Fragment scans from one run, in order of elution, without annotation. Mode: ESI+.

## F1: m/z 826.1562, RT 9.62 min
#质荷比 | 相对强度 [%]
107.969 | 7
115.111 | 8
117.091 | 12
141.118 | 10
185.142 | 8
189.127 | 8
233.165 | 10
255.158 | 9
316.223 | 8
323.293 | 14
324.290 | 8
338.098 | 12
365.132 | 10
369.774 | 9
387.264 | 9
419.212 | 8
484.511 | 8
574.514 | 8
595.774 | 9
619.439 | 10
689.960 | 8
766.389 | 8
820.730 | 8
821.903 | 8
822.125 | 10
822.649 | 9
822.741 | 12
823.656 | 14
823.928 | 7
824.094 | 12
824.649 | 13
826.152 | 100

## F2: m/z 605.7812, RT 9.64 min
#质荷比 | 相对强度 [%]
115.110 | 9
135.012 | 9
173.154 | 12
215.141 | 9
219.007 | 8
221.069 | 9
261.109 | 26
262.114 | 13
263.134 | 8
267.158 | 18
269.718 | 10
272.704 | 9
280.253 | 8
293.218 | 11
301.204 | 8
309.274 | 13
327.757 | 9
356.782 | 8
365.135 | 100
366.139 | 22
368.243 | 9
444.818 | 9
515.742 | 9
590.553 | 15
598.109 | 9
598.447 | 15
598.788 | 14
599.774 | 15
600.112 | 8
600.151 | 11
600.497 | 10
603.450 | 9
603.493 | 18
603.783 | 9
603.966 | 10
605.786 | 31

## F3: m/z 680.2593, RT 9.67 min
#质荷比 | 相对强度 [%]
337.104 | 63
338.107 | 11
339.110 | 5
365.135 | 100
366.137 | 25

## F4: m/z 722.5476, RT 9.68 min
#质荷比 | 相对强度 [%]
95.042 | 13
117.091 | 19
135.003 | 12
173.152 | 21
175.132 | 22
234.084 | 12
243.192 | 14
246.309 | 12
272.198 | 13
281.233 | 15
283.263 | 60
284.262 | 18
285.272 | 21
337.110 | 37
338.103 | 18
351.137 | 12
365.127 | 18
381.106 | 53
382.108 | 22
383.106 | 13
388.286 | 13
407.784 | 12
634.588 | 12
665.763 | 14
714.036 | 16
714.189 | 12
715.514 | 12
719.517 | 28
719.877 | 21
720.059 | 17
720.213 | 36
720.630 | 58
720.746 | 12
720.889 | 19
722.554 | 100

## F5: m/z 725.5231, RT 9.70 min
#质荷比 | 相对强度 [%]
115.110 | 11
117.091 | 11
175.136 | 11
183.130 | 6
231.192 | 12
232.153 | 7
247.171 | 7
283.262 | 8
298.735 | 6
311.223 | 8
337.105 | 26
365.132 | 10
381.105 | 32
382.108 | 13
427.309 | 6
429.285 | 6
435.957 | 6
573.409 | 7
627.965 | 6
714.041 | 13
715.029 | 8
717.299 | 6
720.535 | 10
721.320 | 7
721.570 | 9
721.889 | 7
722.046 | 6
722.334 | 23
722.548 | 73
722.917 | 7
723.052 | 100
723.309 | 10
723.557 | 29
725.523 | 73

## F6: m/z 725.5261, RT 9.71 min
#质荷比 | 相对强度 [%]
101.100 | 6
115.113 | 26
117.091 | 9
173.152 | 25
174.156 | 10
175.132 | 12
233.171 | 9
283.260 | 8
298.749 | 6
309.693 | 6
337.104 | 23
338.109 | 8
365.136 | 11
381.106 | 18
382.116 | 6
383.108 | 6
385.925 | 6
446.309 | 6
643.485 | 6
714.539 | 9
715.043 | 7
721.314 | 10
721.651 | 8
722.044 | 8
722.323 | 7
722.551 | 76
723.057 | 69
723.183 | 11
723.553 | 48
723.736 | 8
725.536 | 100

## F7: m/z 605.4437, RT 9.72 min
#质荷比 | 相对强度 [%]
115.077 | 6
117.089 | 7
169.159 | 6
227.206 | 7
247.128 | 7
255.229 | 12
261.110 | 45
262.107 | 9
265.108 | 9
265.137 | 10
267.156 | 16
268.170 | 7
271.199 | 8
301.227 | 9
309.283 | 7
314.282 | 7
337.103 | 13
365.135 | 100
366.137 | 40
367.140 | 11
495.842 | 7
594.423 | 7
598.124 | 11
598.445 | 10
598.788 | 9
599.129 | 7
599.801 | 7
600.463 | 8
600.745 | 7
601.420 | 8
602.460 | 7
602.548 | 11
602.975 | 7
603.473 | 10
603.517 | 12
605.444 | 32

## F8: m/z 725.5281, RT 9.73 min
#质荷比 | 相对强度 [%]
109.088 | 4
115.112 | 16
117.091 | 13
173.154 | 18
175.134 | 6
231.196 | 7
233.181 | 6
285.279 | 6
289.236 | 5
327.746 | 4
337.105 | 13
365.136 | 9
366.143 | 5
371.233 | 5
381.105 | 17
382.112 | 9
387.277 | 5
599.397 | 4
677.444 | 5
714.044 | 8
714.535 | 14
715.045 | 5
717.013 | 4
721.546 | 5
721.636 | 6
722.031 | 7
722.327 | 11
722.550 | 86
722.789 | 5
723.053 | 100
723.552 | 74
723.852 | 4
725.529 | 56

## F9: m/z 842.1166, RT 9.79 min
#质荷比 | 相对强度 [%]
107.087 | 9
115.110 | 17
116.114 | 12
117.090 | 31
173.153 | 26
185.129 | 9
191.172 | 8
231.193 | 20
232.241 | 8
233.172 | 13
313.187 | 8
328.265 | 8
337.104 | 9
338.116 | 12
365.136 | 10
385.799 | 9
445.322 | 9
514.979 | 8
719.879 | 8
721.443 | 8
755.193 | 10
814.995 | 8
831.107 | 15
831.549 | 8
831.732 | 11
837.994 | 8
838.500 | 8
838.638 | 63
839.135 | 100
839.514 | 13
839.571 | 15
839.637 | 97
839.755 | 11
840.139 | 31
842.118 | 68

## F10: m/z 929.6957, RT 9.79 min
#质荷比 | 相对强度 [%]
122.080 | 7
128.958 | 6
135.130 | 8
167.143 | 6
169.097 | 8
193.107 | 7
231.200 | 6
242.849 | 6
244.208 | 7
249.047 | 6
269.865 | 6
275.192 | 7
295.216 | 6
316.238 | 6
341.011 | 6
356.767 | 6
365.130 | 18
366.146 | 10
435.144 | 6
489.038 | 7
532.854 | 6
532.891 | 6
569.880 | 6
587.549 | 100
588.549 | 48
591.552 | 6
615.577 | 9
616.576 | 7
742.327 | 6
796.765 | 6
830.947 | 7
843.597 | 7
860.100 | 6
891.672 | 9
924.738 | 6
925.710 | 6

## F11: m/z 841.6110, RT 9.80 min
#质荷比 | 相对强度 [%]
115.112 | 14
117.089 | 9
159.142 | 7
173.152 | 21
175.131 | 7
176.117 | 5
227.194 | 9
231.195 | 5
233.168 | 5
235.189 | 5
276.936 | 5
289.238 | 7
301.211 | 5
337.106 | 7
337.277 | 5
349.307 | 5
350.259 | 5
365.129 | 8
385.913 | 5
394.818 | 5
424.862 | 5
445.322 | 7
472.863 | 5
481.872 | 6
676.823 | 5
727.490 | 5
740.097 | 5
783.654 | 6
833.117 | 5
837.612 | 7
838.636 | 84
838.811 | 5
839.036 | 7
839.138 | 100
839.641 | 79
841.619 | 65

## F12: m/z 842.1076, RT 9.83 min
#质荷比 | 相对强度 [%]
115.111 | 21
117.089 | 13
123.113 | 9
173.151 | 14
175.145 | 9
182.096 | 8
231.194 | 13
233.169 | 13
255.147 | 8
286.948 | 12
289.238 | 8
311.221 | 8
312.223 | 9
347.237 | 8
349.980 | 8
365.135 | 9
371.248 | 9
429.287 | 11
448.297 | 9
449.788 | 9
503.351 | 9
543.366 | 8
562.394 | 8
591.895 | 8
654.500 | 8
772.816 | 10
775.576 | 9
830.617 | 16
831.107 | 9
837.609 | 16
838.557 | 14
838.633 | 51
839.135 | 92
839.634 | 100
840.144 | 24
842.114 | 86

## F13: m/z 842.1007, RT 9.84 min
#质荷比 | 相对强度 [%]
115.113 | 15
117.093 | 10
125.095 | 9
173.153 | 29
185.137 | 10
232.191 | 10
233.175 | 11
242.951 | 9
268.967 | 10
279.226 | 9
291.220 | 13
298.862 | 9
311.222 | 10
315.195 | 10
327.771 | 10
336.918 | 11
337.102 | 25
405.307 | 10
499.117 | 9
664.619 | 10
683.391 | 10
745.123 | 10
762.240 | 10
796.584 | 9
830.097 | 9
830.613 | 10
833.079 | 9
837.940 | 10
838.081 | 9
838.632 | 85
839.133 | 80
839.639 | 100
839.759 | 10
839.979 | 16
840.137 | 45

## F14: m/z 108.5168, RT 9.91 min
#质荷比 | 相对强度 [%]
92.003 | 49
98.009 | 56
98.957 | 40
99.012 | 51
100.014 | 100
101.007 | 51

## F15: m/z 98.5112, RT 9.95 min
#质荷比 | 相对强度 [%]
90.007 | 100

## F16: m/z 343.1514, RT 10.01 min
#质荷比 | 相对强度 [%]
105.032 | 57
106.036 | 9
125.110 | 6
141.092 | 4
143.986 | 5
153.990 | 5
163.075 | 100
164.077 | 15
165.077 | 6
198.890 | 6
209.158 | 5
218.945 | 4
256.000 | 5
256.023 | 5
256.112 | 4
267.053 | 6
276.889 | 6
281.003 | 5
312.111 | 6
323.237 | 6

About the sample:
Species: Homo sapiens
MS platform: maXis
Material: skin swab
Title: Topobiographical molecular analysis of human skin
